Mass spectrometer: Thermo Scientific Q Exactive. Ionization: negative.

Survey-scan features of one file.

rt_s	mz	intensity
149	136.863	5.9e5
150	195.811	5.3e6
150	132.868	2.3e6
150	169.834	1.0e6
150	236.005	6.1e5
150	197.808	6.8e6
150	167.837	1.1e6
150	134.865	1.0e6
150	125.900	9.0e5
150	164.836	7.3e5
150	201.802	6.6e5
150	125.899	6.2e5
150	153.869	5.4e5
151	209.949	1.1e7
151	96.970	5.9e6
151	226.996	4.0e6
151	142.998	3.6e6
151	208.986	2.7e6
151	160.842	2.7e6
151	134.895	2.4e6
151	189.861	2.0e6
151	226.012	1.8e6
151	191.859	9.5e5
151	119.947	7.6e5
151	136.892	7.1e5
151	173.009	5.6e5
151	182.930	2.9e6
151	329.085	1.4e6
151	134.866	5.1e5
152	306.058	6.5e5
152	204.043	5.8e5
153	164.839	6.5e6
153	302.066	6.3e6
153	162.842	4.9e6
153	168.832	8.3e5
153	166.835	2.6e6
154	279.039	4.7e6
154	155.911	6.2e5
154	243.062	7.4e5
174	87.973	2.6e6
174	89.970	1.9e6
174	329.483	8.6e5
174	248.979	7.9e5
174	301.983	7.7e5
174	328.484	7.1e5
174	330.481	6.9e5
174	356.983	6.5e5
174	462.990	6.3e5
174	303.980	6.2e5
174	355.985	5.2e5
175	70.946	6.0e6
175	140.976	5.0e6
175	142.973	4.9e6
175	72.943	4.9e6
175	195.976	4.5e6
175	193.979	3.4e6
175	197.973	2.2e6
175	144.970	1.6e6
175	74.940	9.8e5
175	123.949	8.6e5
175	125.946	8.2e5
175	108.920	5.5e5
175	106.923	5.2e5
175	354.986	5.1e5
179	144.012	6.3e5
180	100.023	7.8e5
181	101.024	1.9e6
184	132.012	6.6e5
184	166.835	4.5e6
184	182.930	1.1e6
184	124.991	5.9e5
184	157.037	5.1e5
185	164.839	8.0e6
185	162.842	5.9e6
185	168.832	9.9e5
186	189.861	9.2e5
187	216.981	3.5e6
187	94.965	5.1e5
188	94.925	1.1e6
188	92.928	1.6e6
189	96.970	6.4e6
189	160.842	2.9e6
189	162.839	2.9e6
189	134.895	2.4e6
189	226.996	1.6e6
189	169.834	1.3e6
189	167.836	1.3e6
189	209.949	1.1e6
189	142.998	1.1e6
189	119.947	1.1e6
189	136.892	7.9e5
189	208.986	7.9e5
189	226.012	7.7e5
189	116.973	6.3e5
190	134.865	2.4e6
190	164.836	9.0e5
190	197.808	6.4e6
190	132.868	3.0e6
190	201.802	6.9e5
190	153.869	5.2e5
191	195.811	5.1e6
194	134.047	2.3e6
194	203.082	4.4e6
194	112.986	1.9e6
194	136.863	8.2e5
195	164.072	3.1e7
195	123.902	4.7e6
195	147.045	8.4e5
196	127.897	6.7e5
199	141.017	1.2e7
200	234.976	7.6e5
206	217.003	6.8e5
207	103.040	1.2e7
208	89.024	2.2e7
208	90.028	8.0e5
209	209.949	1.3e6
211	142.020	5.3e5
215	189.040	4.1e6
215	125.900	1.3e6
215	121.030	2.7e6
218	130.040	5.6e5
218	134.866	5.9e5
219	130.039	5.3e5
220	130.135	5.3e5
222	254.080	1.3e6
223	218.103	1.6e7
223	281.099	1.0e7
225	126.905	6.0e5
226	243.899	5.2e5
229	283.264	2.1e6
229	126.905	6.1e5
229	130.040	6.4e5
231	130.135	6.4e5
235	130.087	7.5e7
235	129.056	5.2e5
237	146.966	8.0e6
237	160.061	8.4e5
237	126.905	6.6e5
237	148.044	6.7e6
237	130.051	8.5e5
238	131.091	5.1e6
238	130.135	6.8e5
239	208.985	6.4e5
239	116.035	1.8e6
240	254.981	5.0e6
240	237.091	3.8e6
241	128.035	2.5e7
241	349.080	1.9e6
241	144.030	8.0e5
241	146.046	6.3e5
243	187.072	2.1e6
243	231.098	9.7e5
244	337.044	7.3e6
244	360.071	2.1e6
244	249.022	1.0e6
245	124.007	3.9e7
246	94.981	1.3e6
247	119.976	2.6e6
248	216.099	1.1e6
248	271.004	8.5e5
249	85.999	6.4e6
249	279.094	6.5e5
250	119.017	7.5e5
250	256.236	5.3e5
251	106.041	5.8e5
253	115.004	1.1e6
254	180.087	8.2e5
256	255.233	3.2e6
256	179.038	6.1e5
259	118.005	1.1e6
260	73.029	1.1e6
263	155.002	2.8e6
263	157.123	8.2e5
264	176.093	5.2e6
271	180.066	6.6e6
292	181.134	5.3e5
296	208.985	1.2e6
299	146.966	4.8e6
302	119.017	7.1e5
311	242.176	2.1e6
313	222.134	1.3e6
313	119.017	6.7e5
313	116.072	2.7e7
314	117.075	1.6e6
316	83.025	2.0e6
317	114.936	5.2e5
317	125.900	5.1e6
317	132.868	3.4e6
317	136.863	8.7e5
318	271.004	7.1e5
319	123.902	6.7e6
319	121.031	1.2e6
319	234.976	1.4e6
320	134.865	3.5e6
320	236.971	5.1e5
321	128.035	1.2e6
321	142.020	8.5e5
321	157.087	7.2e5
323	105.989	1.0e7
330	217.003	1.6e6
